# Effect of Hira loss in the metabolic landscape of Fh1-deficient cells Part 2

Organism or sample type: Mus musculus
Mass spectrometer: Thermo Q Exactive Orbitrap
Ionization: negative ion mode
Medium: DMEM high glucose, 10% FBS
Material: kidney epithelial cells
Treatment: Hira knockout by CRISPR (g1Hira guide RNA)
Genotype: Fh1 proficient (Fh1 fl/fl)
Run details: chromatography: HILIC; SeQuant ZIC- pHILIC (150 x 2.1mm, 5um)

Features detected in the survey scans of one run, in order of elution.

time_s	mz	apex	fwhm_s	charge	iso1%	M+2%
808	73.029	7.6e5	18	-	-	-
808	129.019	3.2e5	9	-	-	-
809	98.025	7.4e5	52	-	-	-
809	80.965	2.9e5	137	-	-	-
809	352.968	1.1e5	6	-	-	-
809	264.952	8.3e4	5	-	-	-
809	359.050	7.8e4	9	-	-	-
810	176.926	4.3e5	8	-	-	-
810	266.900	3.4e5	9	-	-	-
810	292.914	2.0e5	24	-	-	-
810	334.958	1.4e5	5	-	-	-
810	196.941	7.1e4	9	-	-	-
812	85.030	6.2e5	9	1	6	-
812	465.982	1.6e5	15	-	-	-
812	359.040	1.4e5	8	-	-	-
812	185.118	8.9e4	142	-	-	-
813	314.896	3.7e5	13	-	-	-
813	195.927	2.9e5	8	-	-	-
813	97.959	2.5e5	10	-	-	-
813	254.904	2.4e5	23	-	-	-
813	176.917	2.3e5	8	-	-	-
813	118.942	1.5e5	9	-	-	-
813	412.871	1.5e5	13	-	-	-
813	137.036	1.0e5	34	-	-	-
813	229.047	8.9e4	9	-	-	-
813	345.025	7.9e4	9	-	-	-
813	334.870	6.7e4	10	-	-	-
814	216.909	9.5e5	6	-	-	-
814	196.885	4.1e5	24	-	-	-
814	247.057	3.4e5	9	-	-	-
814	308.048	2.0e5	10	-	-	-
814	314.886	1.1e5	8	-	-	-
814	404.043	9.6e4	11	-	-	-
814	336.868	9.2e4	9	-	-	-
814	197.885	7.6e4	18	-	-	-
814	140.035	6.8e4	20	-	-	-
815	84.009	6.7e5	9	-	-	-
815	216.919	4.3e5	11	-	-	-
815	111.009	4.2e5	11	-	-	-
815	174.937	2.8e5	22	-	-	-
